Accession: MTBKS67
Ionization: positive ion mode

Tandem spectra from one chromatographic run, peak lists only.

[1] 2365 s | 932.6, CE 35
{"peaks": [[914.0, 68], [903.7, 48], [760.7, 27], [655.3, 37], [654.5, 100], [653.4, 17], [592.9, 69], [313.2, 72]]}

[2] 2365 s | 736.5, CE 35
{"peaks": [[595.4, 100]]}

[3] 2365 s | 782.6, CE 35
{"peaks": [[765.6, 6], [764.0, 43], [746.6, 14], [745.9, 23], [740.2, 10], [737.0, 47], [736.1, 8], [723.1, 25], [708.8, 8], [699.6, 39], [694.5, 63], [693.3, 27], [684.5, 8], [672.2, 9], [641.7, 30], [640.6, 41], [620.0, 19], [610.3, 28], [608.4, 5], [606.4, 30], [601.5, 39], [600.7, 15], [599.5, 16], [596.5, 11], [590.2, 9], [572.3, 12], [566.6, 13], [531.1, 5], [520.4, 60], [502.5, 100], [485.1, 15], [453.1, 10], [451.1, 13], [449.5, 24], [413.5, 22], [320.3, 4]]}

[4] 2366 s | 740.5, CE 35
{"peaks": [[599.5, 100]]}

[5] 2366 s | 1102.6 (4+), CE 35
{"peaks": [[1084.6, 66], [1074.5, 7], [1057.6, 3], [1044.5, 25], [989.4, 5], [971.4, 7], [893.3, 6], [892.3, 16], [891.3, 4], [876.8, 5], [860.2, 4], [858.9, 2], [835.3, 4], [817.6, 2], [746.4, 7], [666.3, 100], [665.3, 72], [648.3, 49], [647.1, 27], [632.2, 3], [620.4, 4], [616.5, 3], [608.3, 8], [607.2, 9], [599.3, 3], [598.2, 3], [527.0, 4], [515.3, 4], [504.4, 5], [486.4, 27], [485.3, 14], [391.5, 5], [372.4, 7], [340.0, 3], [339.2, 9], [325.1, 2]]}

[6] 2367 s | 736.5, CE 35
{"peaks": [[595.4, 100]]}

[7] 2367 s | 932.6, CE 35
{"peaks": [[914.5, 38], [852.2, 100], [850.2, 31], [804.5, 28], [771.4, 67], [655.6, 20], [599.5, 8], [430.3, 45], [417.3, 55]]}

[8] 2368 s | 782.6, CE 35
{"peaks": [[765.2, 14], [764.3, 11], [758.9, 17], [738.4, 22], [736.6, 15], [729.8, 37], [720.4, 9], [708.1, 55], [699.1, 4], [693.5, 5], [685.5, 8], [652.6, 11], [641.4, 16], [637.6, 4], [626.3, 3], [599.5, 3], [576.9, 11], [560.4, 9], [557.1, 6], [555.1, 15], [553.3, 16], [528.3, 7], [520.4, 71], [506.7, 9], [502.4, 100], [456.8, 18], [451.9, 6]]}

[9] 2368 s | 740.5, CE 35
{"peaks": [[599.4, 100]]}

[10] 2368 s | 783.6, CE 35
{"peaks": [[765.2, 30], [736.7, 19], [725.3, 19], [709.4, 10], [700.6, 4], [693.1, 15], [685.4, 9], [642.3, 6], [625.4, 10], [596.3, 4], [591.4, 9], [577.9, 3], [539.2, 6], [535.3, 9], [521.1, 6], [519.3, 3], [506.7, 4], [503.3, 36], [502.3, 19], [500.4, 13], [453.3, 100], [452.3, 4], [444.6, 12], [444.0, 14], [438.1, 2], [429.2, 16], [420.3, 2], [397.1, 13], [363.5, 5], [317.3, 4], [255.4, 6]]}

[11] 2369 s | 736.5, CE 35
{"peaks": [[595.4, 100]]}

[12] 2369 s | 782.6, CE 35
{"peaks": [[764.4, 5], [755.8, 12], [736.4, 13], [722.7, 5], [709.3, 6], [708.4, 10], [704.4, 9], [693.3, 4], [672.3, 3], [656.9, 11], [647.2, 7], [641.8, 9], [640.8, 7], [639.4, 27], [610.1, 8], [609.1, 4], [599.2, 8], [597.5, 5], [583.4, 13], [582.8, 3], [570.2, 6], [557.2, 4], [553.8, 23], [548.2, 9], [520.4, 76], [503.3, 12], [502.4, 100], [501.3, 3], [478.5, 5], [454.8, 16], [442.5, 4], [385.5, 4], [359.3, 4], [349.5, 3], [344.6, 8], [320.3, 3]]}

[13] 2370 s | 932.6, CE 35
{"peaks": [[914.1, 92], [858.5, 37], [770.2, 31], [724.5, 11], [681.2, 14], [653.8, 100], [539.0, 29], [533.2, 44], [519.4, 9], [401.5, 19], [313.5, 62]]}

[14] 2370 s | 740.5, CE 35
{"peaks": [[599.4, 100]]}

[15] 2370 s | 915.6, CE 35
{"peaks": [[897.5, 100], [873.2, 21], [871.6, 51], [753.1, 73], [735.3, 80], [717.5, 26], [716.4, 33], [333.0, 10]]}

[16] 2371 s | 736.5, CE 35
{"peaks": [[595.4, 100]]}

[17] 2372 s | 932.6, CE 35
{"peaks": [[915.7, 7], [886.4, 18], [858.2, 11], [715.0, 7], [683.1, 100], [655.5, 67], [509.2, 12], [465.1, 93], [455.4, 21]]}

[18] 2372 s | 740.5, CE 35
{"peaks": [[599.4, 100]]}

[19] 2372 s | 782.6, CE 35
{"peaks": [[750.4, 9], [739.5, 24], [736.0, 7], [698.4, 27], [694.4, 5], [684.5, 26], [670.3, 4], [609.4, 6], [597.8, 8], [530.2, 5], [525.0, 5], [521.3, 14], [520.4, 76], [502.3, 100], [227.8, 9]]}

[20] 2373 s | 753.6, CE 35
{"peaks": [[736.6, 23], [735.6, 23], [699.2, 8], [663.5, 9], [627.7, 3], [621.4, 13], [620.3, 4], [616.3, 12], [612.5, 4], [609.1, 17], [598.4, 100], [597.5, 23], [595.1, 9], [593.0, 12], [590.5, 34], [558.7, 6], [535.2, 5], [515.6, 13], [497.3, 3], [461.0, 6], [441.0, 3], [413.3, 4], [355.7, 11]]}

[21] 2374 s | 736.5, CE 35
{"peaks": [[595.4, 100]]}

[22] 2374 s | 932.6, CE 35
{"peaks": [[896.3, 28], [875.8, 15], [778.6, 100], [681.7, 39], [654.1, 47], [410.7, 64], [304.0, 66]]}

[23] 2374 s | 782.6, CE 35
{"peaks": [[764.3, 5], [750.5, 11], [736.3, 18], [730.4, 14], [723.4, 3], [718.0, 9], [682.1, 6], [670.2, 3], [641.3, 24], [630.9, 13], [624.7, 6], [610.5, 2], [599.6, 11], [558.9, 4], [544.3, 5], [520.3, 45], [516.3, 50], [502.5, 100], [461.3, 3], [452.2, 14], [430.4, 28], [366.3, 5], [332.9, 11], [266.5, 11]]}

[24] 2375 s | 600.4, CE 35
{"peaks": [[582.5, 46], [581.4, 17], [564.4, 8], [508.3, 24], [507.6, 26], [453.2, 5], [442.3, 5], [441.2, 7], [428.5, 18], [427.5, 15], [426.8, 5], [420.4, 9], [419.3, 12], [392.3, 24], [391.3, 30], [389.3, 5], [374.3, 6], [366.3, 7], [365.2, 7], [327.1, 5], [300.4, 15], [299.2, 10], [287.2, 5], [282.2, 5], [248.2, 8], [247.3, 8], [222.2, 48], [221.1, 100], [212.3, 5], [211.1, 8], [210.2, 5], [209.2, 9], [207.3, 8], [204.3, 6], [203.2, 16], [189.2, 5]]}

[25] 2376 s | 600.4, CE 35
{"peaks": [[582.4, 40], [581.5, 13], [564.5, 8], [508.3, 34], [507.3, 13], [454.3, 6], [428.3, 24], [427.4, 7], [420.4, 11], [419.3, 6], [392.3, 27], [391.3, 21], [390.4, 6], [374.2, 10], [366.4, 7], [365.2, 4], [328.4, 5], [300.3, 8], [299.3, 10], [298.6, 5], [290.3, 4], [287.4, 5], [264.2, 5], [262.3, 5], [248.3, 6], [247.1, 14], [222.2, 38], [221.1, 100], [212.3, 6], [211.1, 6], [208.6, 4], [207.4, 6], [204.2, 5], [203.2, 15], [195.3, 4], [181.2, 6]]}

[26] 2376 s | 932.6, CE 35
{"peaks": [[875.5, 15], [868.0, 46], [836.2, 36], [734.4, 17], [708.1, 40], [681.4, 41], [638.0, 100], [615.1, 30], [570.5, 98], [550.2, 25], [509.2, 33], [438.4, 48], [291.2, 19]]}

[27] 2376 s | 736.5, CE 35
{"peaks": [[595.4, 100]]}

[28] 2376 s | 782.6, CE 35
{"peaks": [[764.5, 49], [759.6, 27], [736.6, 10], [684.7, 7], [670.1, 14], [654.6, 18], [643.9, 12], [641.5, 18], [636.2, 4], [627.2, 4], [622.6, 13], [599.3, 55], [590.2, 13], [556.5, 9], [555.1, 11], [520.4, 100], [515.2, 29], [506.4, 10], [504.3, 19], [502.6, 51], [500.4, 9], [486.2, 8], [456.3, 33], [453.8, 18], [394.1, 6], [371.3, 11], [357.3, 16]]}

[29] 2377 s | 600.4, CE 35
{"peaks": [[582.4, 42], [581.4, 16], [564.4, 9], [544.3, 10], [520.4, 5], [508.4, 34], [507.3, 13], [454.2, 6], [453.2, 6], [442.3, 6], [428.4, 21], [427.2, 16], [420.4, 16], [419.4, 10], [402.4, 5], [392.3, 26], [391.3, 23], [373.2, 8], [366.2, 9], [348.3, 5], [300.2, 12], [299.2, 14], [287.5, 7], [248.3, 7], [247.3, 10], [222.3, 47], [221.2, 100], [211.3, 5], [209.2, 5], [208.3, 5], [204.3, 6], [203.2, 18], [191.2, 5], [185.2, 5], [184.4, 5], [181.2, 5]]}

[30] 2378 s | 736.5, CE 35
{"peaks": [[595.4, 100]]}

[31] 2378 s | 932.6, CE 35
{"peaks": [[848.4, 31], [770.5, 98], [760.6, 92], [681.2, 94], [526.2, 100], [407.2, 47], [313.4, 38]]}

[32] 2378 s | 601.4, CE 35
{"peaks": [[583.4, 90], [582.2, 22], [565.5, 18], [545.4, 9], [527.3, 10], [509.3, 45], [508.4, 24], [507.7, 9], [442.5, 8], [429.3, 22], [428.3, 27], [427.3, 11], [421.3, 16], [420.5, 10], [393.3, 37], [392.3, 25], [391.4, 9], [375.3, 9], [374.3, 10], [373.2, 11], [366.2, 14], [300.4, 10], [299.4, 9], [287.4, 8], [248.2, 10], [247.2, 14], [223.3, 34], [222.1, 100], [221.1, 85], [210.3, 11], [209.2, 9], [208.3, 9], [207.3, 8], [205.4, 11], [204.2, 12], [203.2, 13]]}

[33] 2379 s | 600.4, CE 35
{"peaks": [[582.4, 50], [581.4, 18], [564.4, 8], [544.2, 8], [526.3, 9], [520.3, 5], [508.4, 30], [507.4, 16], [453.7, 5], [442.4, 5], [428.3, 24], [427.3, 21], [420.2, 17], [419.4, 14], [418.7, 7], [402.3, 5], [392.2, 28], [391.2, 29], [366.3, 6], [365.3, 8], [300.3, 11], [299.2, 14], [287.2, 5], [281.2, 5], [263.2, 4], [248.2, 8], [247.3, 10], [222.1, 58], [221.2, 100], [211.3, 8], [209.3, 9], [207.4, 5], [204.4, 10], [203.1, 16], [183.2, 5], [179.1, 5]]}

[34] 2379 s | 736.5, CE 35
{"peaks": [[595.3, 100]]}

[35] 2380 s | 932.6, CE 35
{"peaks": [[916.1, 19], [914.4, 11], [886.1, 48], [875.7, 74], [768.4, 58], [655.3, 72], [654.4, 25], [604.5, 58], [598.5, 44], [487.3, 100]]}

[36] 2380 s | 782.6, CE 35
{"peaks": [[765.1, 9], [763.2, 11], [761.7, 8], [718.5, 10], [711.3, 30], [708.7, 15], [706.7, 18], [685.0, 5], [681.4, 5], [641.4, 9], [628.6, 14], [599.4, 24], [554.3, 11], [534.4, 2], [520.2, 28], [502.4, 100], [430.2, 6], [371.2, 10], [367.5, 10], [352.3, 10], [311.1, 10], [233.4, 3]]}

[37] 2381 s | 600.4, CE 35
{"peaks": [[582.3, 45], [581.4, 25], [564.2, 8], [544.3, 5], [526.4, 6], [508.4, 24], [507.3, 15], [506.3, 5], [454.4, 4], [428.4, 18], [427.2, 12], [420.3, 12], [419.3, 9], [402.3, 5], [401.3, 4], [392.3, 28], [391.3, 21], [387.4, 5], [373.3, 6], [366.4, 7], [365.2, 5], [301.2, 4], [300.3, 9], [299.3, 10], [287.3, 5], [273.2, 4], [248.2, 6], [247.3, 5], [222.2, 40], [221.1, 100], [211.3, 5], [207.2, 6], [204.3, 7], [203.3, 13], [183.3, 6], [181.2, 4]]}

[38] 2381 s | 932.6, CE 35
{"peaks": [[914.4, 100], [900.5, 65], [897.7, 68], [877.6, 17], [842.4, 30], [834.6, 31], [687.5, 18], [681.1, 12], [653.5, 75], [602.4, 35], [475.4, 45], [273.4, 25]]}

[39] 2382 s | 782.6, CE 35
{"peaks": [[764.0, 26], [746.9, 12], [745.3, 9], [739.4, 14], [738.4, 5], [736.5, 16], [719.3, 9], [718.6, 5], [693.4, 14], [683.5, 7], [680.6, 5], [669.2, 11], [662.4, 11], [642.3, 11], [610.4, 14], [605.2, 7], [596.1, 6], [580.4, 4], [531.7, 10], [529.1, 4], [520.1, 61], [502.4, 100], [473.0, 13], [470.2, 6], [459.1, 11], [447.2, 5], [443.3, 2], [381.4, 11]]}

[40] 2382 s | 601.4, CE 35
{"peaks": [[583.4, 62], [582.8, 22], [565.4, 16], [527.3, 11], [509.4, 51], [508.3, 21], [442.3, 8], [429.4, 21], [428.3, 21], [421.3, 10], [420.3, 18], [402.3, 8], [393.2, 42], [392.3, 51], [391.2, 20], [375.5, 9], [366.3, 7], [336.1, 9], [328.3, 8], [301.3, 9], [300.3, 12], [299.2, 7], [286.3, 7], [251.4, 7], [249.3, 9], [248.1, 12], [247.2, 8], [223.3, 38], [222.2, 86], [221.2, 100], [212.3, 8], [211.3, 7], [210.2, 9], [208.3, 11], [204.2, 10], [203.2, 16]]}
